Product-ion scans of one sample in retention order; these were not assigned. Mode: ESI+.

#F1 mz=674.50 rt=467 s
145.062/8
175.119/9
187.073/9
274.108/16
305.186/17
388.226/9
410.130/8
428.143/19
445.255/45
446.156/24
446.261/10
565.228/8
574.301/46
575.214/14
575.297/14
593.221/18
645.334/100
646.341/39
647.341/13
652.739/12
654.382/9
666.817/16
667.319/13
670.363/10

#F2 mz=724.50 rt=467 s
362.149/40
603.792/20
604.290/14
614.778/23
615.276/13
622.776/11
645.336/13
685.432/44
686.423/22
697.423/12
705.410/14
705.787/64
706.289/47
706.783/29
707.409/100
708.415/47
708.799/13
709.418/28
710.410/16
711.411/19
712.391/17
713.435/12
713.771/34
714.276/26
714.775/13
716.779/19
717.282/15
721.392/22

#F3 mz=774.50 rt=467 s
445.256/8
574.297/7
645.336/14
646.338/6
758.422/11
759.425/6
768.854/42
769.357/100
769.860/71
770.362/24

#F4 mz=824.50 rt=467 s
694.809/18
695.305/17
795.497/18
796.506/21
801.825/27
802.339/23
804.494/23
806.812/100
807.311/76
807.816/45
808.325/19
808.497/84
808.831/18
809.494/70
809.819/39
810.311/50
810.507/27
811.486/18
816.464/30
817.804/31
818.309/27
818.483/85
818.807/29
819.360/17
819.490/25
820.504/19
821.487/18
822.476/25

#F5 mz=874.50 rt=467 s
675.819/10
686.813/15
705.801/13
768.846/17
769.351/16
779.841/15
787.815/12
836.464/12
838.503/38
839.509/18
850.460/14
850.870/11
851.023/11
851.472/27
852.501/25
854.496/44
855.490/21
856.480/15
859.494/12
860.490/100
861.507/43
862.491/35
864.465/36
864.546/11
865.482/27
866.469/14
868.465/10
869.851/11

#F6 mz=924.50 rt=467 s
289.924/13
675.826/21
768.852/12
780.353/13
901.173/14
902.502/18
903.414/12
903.516/19
904.010/13
904.403/13
904.501/14
905.489/100
905.947/13
906.486/69
906.607/12
906.880/12
907.501/28
908.490/63
909.491/43
910.473/36
911.559/20
912.508/14
914.455/19
915.012/15
919.531/24
920.508/25
921.530/20
922.473/19

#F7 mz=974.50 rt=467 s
768.852/11
769.341/8
919.548/9
948.583/8
949.597/24
950.579/24
951.596/12
953.509/26
953.848/18
954.185/24
954.550/12
959.555/28
960.516/8
960.565/17
961.184/28
961.521/43
962.552/10
963.463/20
965.579/34
966.153/7
966.542/22
966.844/8
967.187/15
967.542/21
968.193/14
968.535/29
971.561/100
972.562/75

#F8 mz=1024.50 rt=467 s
1020.518/100
1021.524/66
1022.527/20

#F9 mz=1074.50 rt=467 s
740.292/12
741.286/4
869.324/11
870.349/8
926.352/5
1043.490/4
1053.528/5
1054.444/4
1054.587/10
1055.494/4
1056.586/11
1057.135/5
1057.623/10
1058.473/100
1058.643/7
1059.477/60
1060.478/27
1060.667/10
1061.494/7
1061.656/12
1063.585/5
1064.479/18
1065.493/11
1066.491/9
1070.641/9
1071.630/10
1072.425/5
1072.615/14

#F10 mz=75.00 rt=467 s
51.022/4
53.002/4
54.034/5
57.059/7
59.050/100
60.048/14
60.082/5
61.040/20
69.044/17
70.063/7

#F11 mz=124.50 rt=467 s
51.022/6
55.054/6
58.065/45
59.049/32
59.072/14
65.039/14
70.066/18
72.079/9
73.065/16
77.039/15
79.055/14
80.044/6
83.059/6
84.045/6
84.081/7
84.959/7
86.061/7
89.061/6
91.054/12
106.064/9
114.064/8
116.070/12
117.060/7
118.086/100
119.086/6
121.027/10
121.088/7
122.097/6

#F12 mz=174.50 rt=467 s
73.064/21
77.038/17
79.053/14
84.959/19
91.053/16
95.086/14
103.037/52
105.068/18
109.103/15
115.051/17
120.079/23
121.024/15
128.064/15
130.064/15
133.066/32
135.043/50
135.092/32
143.113/15
149.023/57
152.068/15
156.083/23
158.096/15
161.104/19
162.112/100
163.069/21
169.076/17
170.095/23
171.115/20

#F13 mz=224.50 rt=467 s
69.069/19
77.039/20
111.115/24
118.063/17
121.029/17
121.064/17
129.068/19
131.085/16
133.100/19
134.060/98
135.061/26
141.000/24
149.022/81
158.027/17
159.062/37
161.094/27
165.055/28
173.084/22
177.053/29
187.079/17
188.070/26
202.110/18
203.052/22
205.158/100
214.090/20
217.106/36
219.171/33
220.182/29

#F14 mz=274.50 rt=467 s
70.065/6
86.060/9
95.086/17
96.083/4
98.060/66
99.064/6
124.077/50
125.079/6
149.024/61
150.027/8
180.139/100
181.143/21
205.085/4
209.131/11
265.193/79
266.196/24

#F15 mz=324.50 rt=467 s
59.061/5
98.061/4
180.138/8
265.193/8
283.201/12
305.185/100
306.189/22
307.191/4
321.159/94
322.162/24

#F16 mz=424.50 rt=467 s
89.060/18
133.087/33
177.113/19
221.086/4
221.138/7
344.143/8
362.153/14
363.151/5
401.112/5
401.255/4
409.184/4
415.254/100
416.258/28
417.259/5
420.262/5

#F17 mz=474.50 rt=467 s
221.084/4
246.184/5
341.019/10
416.286/6
429.089/5
434.300/9
445.115/8
447.118/4
452.307/9
453.209/100
454.212/24
455.206/17
459.285/8
467.185/6

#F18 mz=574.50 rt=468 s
305.185/100
306.189/28
545.349/4
550.770/7
556.349/8
557.261/13
558.248/7
559.283/13
559.787/10
560.288/10
561.296/4
563.364/4
570.365/5
571.278/7
571.362/5
572.337/8

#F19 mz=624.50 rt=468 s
120.082/19
175.120/12
284.091/21
302.102/22
321.160/19
362.154/15
388.231/11
403.164/28
404.163/11
421.176/16
431.159/30
445.254/65
446.257/21
516.248/14
534.260/11
544.243/27
562.254/20
574.297/74
575.302/32
603.795/81
604.295/73
604.800/52
605.301/23
614.787/100
615.285/77
615.790/53
616.289/14
622.774/52

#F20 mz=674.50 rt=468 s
145.062/7
175.120/8
187.072/7
274.108/13
284.091/5
305.185/11
320.126/6
331.126/5
388.232/7
428.144/15
445.254/45
446.158/19
446.254/11
574.299/42
575.214/12
575.299/15
593.224/16
594.228/5
645.334/100
646.341/41
647.330/12
651.283/7
666.815/10
667.319/8
670.270/5

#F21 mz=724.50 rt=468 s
362.152/25
384.134/13
603.795/16
614.790/16
615.276/13
645.340/15
685.424/21
686.430/13
703.917/10
705.426/18
705.789/98
706.291/75
706.788/45
707.286/11
707.410/100
708.422/43
709.426/29
710.406/12
711.421/15
712.384/12
713.777/60
714.273/50
714.773/33
715.279/12
716.784/22
717.284/16
721.391/31
722.399/11

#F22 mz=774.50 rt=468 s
445.252/11
460.167/5
574.298/10
575.293/4
645.332/21
646.333/9
675.816/5
676.324/5
686.808/5
753.402/4
758.419/19
759.424/8
759.849/6
760.349/8
761.279/4
768.853/65
769.353/100
769.853/77
770.353/35
770.852/6

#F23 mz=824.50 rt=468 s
694.795/17
695.291/20
796.496/24
801.825/26
802.328/29
802.816/20
804.468/31
806.807/100
807.312/69
807.443/19
807.806/53
808.308/30
808.490/80
808.806/19
809.502/51
809.811/51
810.310/35
810.488/29
811.462/18
816.461/19
817.794/29
818.300/42
818.474/64
818.799/27
819.477/35
820.480/34
820.794/19
821.300/23

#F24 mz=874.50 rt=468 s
645.338/13
675.816/14
686.803/14
694.798/16
768.859/24
769.348/22
779.829/20
787.831/16
838.500/39
840.500/14
851.447/24
852.510/38
853.487/17
854.502/58
855.514/28
856.505/16
859.990/14
860.479/100
861.388/13
861.494/41
862.487/37
863.486/16
864.468/73
865.460/19
865.520/18
866.473/16
868.494/16
870.508/13

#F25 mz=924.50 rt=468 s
675.818/16
768.854/22
769.353/22
780.339/16
780.846/18
900.507/15
900.905/15
901.522/27
902.496/15
904.173/15
904.438/18
904.524/18
905.501/83
906.493/100
907.476/27
908.486/60
909.298/16
909.451/24
909.532/24
910.486/30
916.531/20
917.514/19
918.478/20
919.483/32
919.585/16
920.537/33
922.068/15
922.526/26

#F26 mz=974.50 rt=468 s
768.857/16
780.339/7
949.571/19
950.567/25
951.584/14
952.585/8
953.521/23
953.853/22
954.178/15
954.864/8
959.547/40
960.564/18
961.163/10
961.522/25
962.514/20
963.403/11
963.543/13
964.511/10
965.566/19
966.551/13
967.192/12
967.528/13
967.845/10
968.187/8
968.511/18
968.855/10
971.556/100
972.561/60

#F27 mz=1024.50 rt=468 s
1003.529/5
1005.546/5
1020.512/100
1021.518/55
1022.522/18

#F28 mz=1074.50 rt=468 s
497.191/7
740.285/13
787.828/8
852.283/8
869.320/17
870.340/7
926.346/12
1020.523/12
1055.274/7
1055.586/13
1056.601/18
1058.478/100
1058.603/9
1059.469/54
1059.588/7
1060.443/11
1060.515/16
1060.651/28
1061.500/7
1061.644/13
1061.720/7
1062.484/7
1062.671/8
1064.499/17
1065.465/11
1069.072/9
1071.576/9
1072.610/23

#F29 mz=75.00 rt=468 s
53.002/18
53.039/8
57.035/4
59.050/100
60.047/6
61.039/19
69.045/14
70.064/5
72.078/5

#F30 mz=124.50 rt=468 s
55.052/7
58.063/63
59.048/19
59.071/16
65.037/22
67.055/5
70.063/15
71.049/5
72.079/13
73.064/16
77.037/14
79.052/7
83.055/9
84.078/6
86.093/6
91.054/7
93.057/7
106.067/12
107.065/12
109.008/8
114.085/6
116.047/7
117.054/13
118.084/100
119.089/10
121.027/12
121.078/6
122.094/7

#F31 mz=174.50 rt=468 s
59.048/21
65.037/33
70.064/24
73.063/21
77.038/22
83.058/20
84.958/25
91.053/25
97.058/22
103.041/32
105.034/21
105.071/39
110.061/19
115.052/25
121.030/22
121.080/27
128.061/20
133.063/27
135.042/48
147.107/31
149.022/100
153.066/24
159.070/22
161.097/39
162.112/67
163.039/27
165.059/19
171.101/18

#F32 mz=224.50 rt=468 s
77.037/17
91.054/27
105.070/16
129.070/25
133.097/25
134.060/100
141.000/17
145.103/18
149.024/76
150.030/17
159.067/43
161.096/20
165.056/27
173.085/16
177.058/24
177.127/17
188.069/20
204.060/17
205.159/94
206.163/23
207.033/17
209.152/17
210.106/17
217.105/25
219.178/31
220.180/71
221.179/18
222.108/21

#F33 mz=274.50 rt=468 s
70.065/8
86.060/11
95.085/18
96.084/6
98.060/58
99.063/8
124.076/53
125.079/7
149.024/61
150.027/7
180.139/100
181.143/28
209.130/14
265.193/90
266.197/33
267.199/4

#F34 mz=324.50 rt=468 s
59.059/6
180.136/5
265.186/11
283.195/12
305.181/96
306.185/21
321.156/100
322.160/27

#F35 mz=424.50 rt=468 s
86.059/5
89.059/16
133.085/33
177.111/18
221.138/7
265.162/5
295.101/4
327.201/5
344.139/7
362.151/17
371.227/5
409.183/9
415.253/100
416.256/31
417.259/6
419.756/8
420.261/6

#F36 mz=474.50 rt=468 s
86.060/5
341.021/8
416.291/4
429.087/5
434.304/8
445.124/7
445.264/5
452.312/8
453.212/100
454.218/27
455.215/22
459.285/15
460.289/8
467.184/6

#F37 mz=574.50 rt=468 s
305.186/100
306.189/23
550.770/8
554.339/4
556.340/8
557.259/19
558.249/13
559.280/17
559.787/20
560.292/13
560.789/5
561.304/5
564.354/4
569.790/4
570.349/13
571.273/11
571.366/4

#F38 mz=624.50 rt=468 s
120.082/15
175.120/10
284.091/16
302.100/13
321.159/14
362.152/10
388.230/8
403.163/18
421.174/9
431.156/18
445.252/49
446.257/15
449.166/8
516.247/9
544.245/17
562.252/15
574.296/56
575.299/19
594.788/7
603.793/63
604.295/100
604.797/31
605.301/17
614.785/53
615.283/91
615.787/18
616.290/10
622.772/35

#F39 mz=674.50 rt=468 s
145.060/10
175.119/10
187.070/9
274.105/15
305.184/8
388.228/8
410.133/9
428.141/17
445.252/48
446.154/24
446.258/11
447.152/7
574.292/51
575.207/10
575.302/15
593.221/15
645.332/100
646.336/40
647.334/12
651.284/17
651.784/14
652.758/7
654.380/7
666.814/14
667.314/9

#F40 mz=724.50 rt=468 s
362.148/25
384.129/10
603.790/17
614.787/11
615.285/10
623.269/11
645.336/10
685.424/22
704.932/11
705.408/12
705.787/100
706.291/89
706.790/47
707.291/17
707.409/96
708.416/37
708.795/14
709.421/29
711.400/13
712.417/19
713.417/9
713.777/64
714.273/41
714.777/24
716.393/10
716.776/39
717.278/21
721.409/25

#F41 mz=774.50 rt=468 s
274.104/5
445.253/19
460.168/7
574.297/18
575.295/6
632.211/5
645.333/31
646.336/13
675.822/7
676.322/5
686.811/6
687.307/6
753.399/7
758.418/28
759.421/11
759.845/9
760.349/7
766.401/5
768.854/87
769.355/100
769.858/65
770.358/35
770.857/9

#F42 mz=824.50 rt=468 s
695.299/17
796.494/31
797.490/19
802.331/24
802.451/19
804.453/29
806.480/31
806.804/100
807.303/88
807.481/20
807.809/48
808.329/37
808.496/84
809.494/53
809.811/48
810.308/34
810.481/38
810.811/25
811.458/24
816.485/17
817.800/36
818.298/29
818.483/69
818.802/24
819.477/44
820.481/50
821.471/17
822.509/21

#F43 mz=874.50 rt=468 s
675.823/22
676.322/15
686.806/16
687.309/16
768.853/21
769.348/16
769.879/16
779.847/18
787.831/26
788.335/16
838.517/42
839.508/32
850.518/15
851.005/11
851.476/27
852.505/23
853.523/16
854.502/52
855.509/17
860.489/100
861.494/56
862.484/34
864.469/81
865.466/36
866.461/31
868.522/16
871.474/17
874.502/20

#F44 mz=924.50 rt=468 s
675.825/21
676.316/16
768.857/27
769.358/33
779.840/22
787.836/15
798.833/18
903.471/22
903.541/15
904.468/15
905.329/18
905.502/100
906.488/73
907.487/23
908.508/78
909.470/25
910.230/16
910.470/29
911.462/19
913.824/16
917.498/38
917.984/15
918.494/18
919.543/24
920.552/27
921.552/29
922.464/20
924.502/15

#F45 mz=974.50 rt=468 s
768.859/39
769.345/36
769.853/14
779.842/28
780.338/15
788.336/21
798.815/15
919.543/13
949.579/42
950.584/30
951.597/23
952.562/15
953.516/22
953.841/35
954.191/38
954.529/25
955.585/14
959.527/48
960.523/15
961.518/36
961.843/19
962.534/33
965.564/27
966.574/27
967.529/32
969.192/20
971.565/100
972.561/70

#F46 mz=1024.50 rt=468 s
1003.543/6
1004.549/4
1005.540/6
1020.509/100
1021.514/57
1022.522/35

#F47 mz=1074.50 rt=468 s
740.295/10
741.289/7
869.327/10
870.322/11
926.327/8
1035.532/8
1053.523/10
1054.576/14
1055.621/7
1056.589/10
1057.589/13
1058.470/100
1058.606/8
1059.457/48
1060.485/33
1060.638/24
1061.453/15
1061.628/13
1062.459/7
1062.594/7
1062.646/8
1063.515/7
1064.485/8
1065.514/8
1070.582/10
1070.666/11
1071.578/10
1072.579/11

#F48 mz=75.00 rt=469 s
53.000/12
53.039/6
55.053/5
58.028/4
58.869/4
59.049/100
60.048/5
61.037/16
69.043/11
70.063/6

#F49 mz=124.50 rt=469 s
53.039/8
55.053/7
57.069/13
58.065/73
59.048/33
59.071/12
65.039/21
67.035/6
69.068/6
70.066/17
72.080/14
73.062/20
77.039/15
79.056/14
81.070/7
89.058/8
91.054/13
105.037/10
106.064/14
109.010/15
114.063/10
115.054/8
116.070/12
117.056/6
118.085/100
119.087/14
121.029/17
122.061/13

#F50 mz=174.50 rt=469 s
65.040/25
77.038/22
81.071/20
84.959/31
91.055/20
93.058/25
98.063/19
105.068/24
107.051/25
115.053/34
121.028/21
123.118/23
125.102/21
133.068/23
135.045/52
137.094/19
149.027/80
151.118/20
152.072/19
156.084/44
157.089/31
158.097/25
162.114/100
163.041/54
169.076/35
170.098/19
171.144/50
172.110/21

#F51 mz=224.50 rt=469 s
77.039/12
91.054/26
93.071/17
119.052/13
129.068/12
134.061/100
145.101/18
146.058/15
149.025/75
156.083/12
158.030/17
159.065/30
161.098/13
165.053/28
173.093/19
177.057/16
188.070/15
189.122/12
203.049/14
205.158/74
206.161/12
207.044/16
211.099/15
214.090/28
217.107/21
219.179/24
220.177/25
222.116/17

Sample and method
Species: Homo sapiens
Instrument: TripleTOF 5600+
Material: serum
Clinical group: NASH without carcinoma
Method: SWATH positive mode
Project: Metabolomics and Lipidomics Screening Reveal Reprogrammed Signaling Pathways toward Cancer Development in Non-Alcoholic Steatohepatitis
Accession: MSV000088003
